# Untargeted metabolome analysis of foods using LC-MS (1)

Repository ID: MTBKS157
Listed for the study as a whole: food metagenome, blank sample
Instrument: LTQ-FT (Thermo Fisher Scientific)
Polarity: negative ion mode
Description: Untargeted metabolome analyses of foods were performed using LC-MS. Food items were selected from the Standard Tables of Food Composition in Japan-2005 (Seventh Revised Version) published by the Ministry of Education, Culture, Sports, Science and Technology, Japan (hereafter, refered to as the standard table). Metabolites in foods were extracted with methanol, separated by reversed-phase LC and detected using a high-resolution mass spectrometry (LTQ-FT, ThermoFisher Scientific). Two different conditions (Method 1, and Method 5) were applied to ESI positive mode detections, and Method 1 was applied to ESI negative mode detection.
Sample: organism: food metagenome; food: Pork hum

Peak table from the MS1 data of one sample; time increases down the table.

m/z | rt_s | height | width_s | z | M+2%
1315.693 | 4106 | 2.9e4 | 15 | 1 | 23
1269.742 | 4108 | 7.1e4 | 16 | 1 | 30
1007.483 | 4108 | 4.2e4 | 21 | 1 | -
1037.474 | 4108 | 2.7e4 | 16 | 1 | -
197.306 | 4108 | 1.5e4 | 9 | - | -
1002.493 | 4110 | 6.9e4 | 16 | 1 | 17
1030.530 | 4110 | 3.3e4 | 28 | 1 | -
1124.128 | 4110 | 3.2e4 | 27 | - | -
1127.655 | 4110 | 3.0e4 | 25 | - | -
1122.373 | 4110 | 2.6e4 | 25 | - | -
985.429 | 4110 | 2.5e4 | 16 | 1 | -
1085.427 | 4110 | 2.2e4 | 14 | 1 | -
841.132 | 4110 | 1.5e4 | 23 | - | -
450.508 | 4110 | 1.5e4 | 29 | - | -
519.591 | 4110 | 1.4e4 | 32 | - | -
840.149 | 4110 | 1.3e4 | 34 | - | -
181.072 | 4110 | 1.3e4 | 26 | - | -
985.396 | 4110 | 1.3e4 | 18 | 1 | 35
1409.753 | 4112 | 3.7e4 | 12 | 2 | -
673.225 | 4112 | 2.8e4 | 29 | - | -
197.106 | 4112 | 2.8e4 | 16 | - | -
1069.455 | 4112 | 2.0e4 | 16 | 1 | -
986.562 | 4112 | 1.6e4 | 16 | - | -
197.307 | 4112 | 1.6e4 | 12 | - | -
845.088 | 4112 | 1.5e4 | 27 | - | -
560.760 | 4112 | 1.5e4 | 29 | - | -
561.637 | 4112 | 1.3e4 | 32 | - | -
985.447 | 4113 | 5.4e4 | 16 | - | -
562.076 | 4113 | 4.2e4 | 32 | - | -
925.483 | 4113 | 3.7e4 | 20 | 1 | -
675.757 | 4113 | 3.0e4 | 29 | - | -
940.471 | 4113 | 2.8e4 | 14 | - | -
839.168 | 4113 | 2.4e4 | 29 | - | -
483.726 | 4113 | 2.0e4 | 32 | - | -
1343.898 | 4113 | 1.7e4 | 27 | - | -
613.822 | 4113 | 1.7e4 | 16 | - | -
559.451 | 4113 | 1.6e4 | 29 | - | -
1348.942 | 4113 | 1.5e4 | 32 | - | -
975.438 | 4113 | 1.4e4 | 18 | 1 | 41
749.429 | 4113 | 1.2e4 | 32 | - | -
612.650 | 4115 | 4.0e4 | 32 | - | -
519.215 | 4115 | 3.8e4 | 32 | 1 | -
560.324 | 4115 | 2.9e4 | 32 | - | -
481.136 | 4115 | 2.3e4 | 32 | - | -
846.082 | 4115 | 2.2e4 | 32 | - | -
518.466 | 4115 | 2.0e4 | 32 | - | -
518.840 | 4115 | 1.8e4 | 29 | - | -
483.076 | 4115 | 1.6e4 | 29 | - | -
751.781 | 4115 | 1.5e4 | 27 | - | -
520.720 | 4115 | 1.3e4 | 27 | - | -
1119.518 | 4118 | 3.5e4 | 18 | 1 | 33
516.975 | 4118 | 3.1e4 | 32 | - | -
615.799 | 4118 | 2.2e4 | 27 | - | -
671.967 | 4118 | 1.9e4 | 32 | - | -
562.516 | 4118 | 1.5e4 | 27 | - | -
518.092 | 4118 | 1.5e4 | 32 | - | -
1354.025 | 4118 | 1.5e4 | 27 | - | -
967.435 | 4120 | 3.7e4 | 32 | - | -
1120.624 | 4120 | 3.4e4 | 25 | - | -
841.434 | 4120 | 2.5e4 | 19 | 1 | -
1125.889 | 4120 | 2.1e4 | 25 | - | -
966.135 | 4120 | 1.7e4 | 27 | - | -
613.831 | 4120 | 1.3e4 | 17 | - | -
796.433 | 4122 | 3.8e4 | 23 | 1 | -
841.422 | 4122 | 1.2e4 | 13 | - | -
1085.523 | 4124 | 4.9e4 | 13 | 1 | 16
858.451 | 4124 | 4.3e4 | 17 | 1 | 15
1395.786 | 4124 | 2.3e4 | 24 | 1 | 36
1123.681 | 4124 | 1.8e4 | 17 | 1 | -
613.842 | 4124 | 1.6e4 | 19 | - | -
1203.713 | 4124 | 1.5e4 | 24 | 1 | -
690.571 | 4124 | 1.4e4 | 23 | - | -
925.414 | 4124 | 1.4e4 | 22 | 1 | -
1171.721 | 4124 | 1.3e4 | 23 | - | -
863.442 | 4126 | 3.0e4 | 22 | 1 | -
159.094 | 4126 | 2.4e4 | 20 | - | -
795.407 | 4126 | 2.2e4 | 20 | 1 | -
492.274 | 4126 | 1.5e4 | 22 | - | -
941.385 | 4128 | 2.9e4 | 9 | 1 | -
1107.687 | 4128 | 1.5e4 | 15 | 1 | 22
1125.698 | 4130 | 7.4e4 | 24 | 1 | 21
611.284 | 4130 | 3.4e4 | 28 | 1 | -
865.460 | 4133 | 2.6e4 | 18 | 1 | 20
329.234 | 4135 | 5.7e4 | 24 | 1 | -
492.127 | 4141 | 1.2e4 | 79 | - | -
601.327 | 4146 | 2.4e4 | 114 | - | -
1031.507 | 4153 | 3.0e4 | 20 | 1 | 15
540.367 | 4163 | 2.6e4 | 96 | - | -
881.454 | 4166 | 4.0e4 | 17 | 1 | 15
490.130 | 4180 | 1.4e4 | 79 | 1 | -
311.223 | 4184 | 2.5e4 | 38 | - | -
1130.538 | 4184 | 2.4e4 | 19 | - | -
1113.502 | 4186 | 2.2e4 | 14 | - | -
464.232 | 4191 | 1.3e4 | 92 | - | -
1053.529 | 4194 | 6.1e4 | 12 | 1 | 20
1099.534 | 4194 | 3.6e4 | 19 | 1 | 20
895.470 | 4194 | 1.5e4 | 17 | 1 | -
1025.499 | 4201 | 2.6e4 | 15 | 1 | 17
407.175 | 4201 | 1.5e4 | 16 | - | -
1249.624 | 4211 | 3.9e4 | 19 | 1 | 26
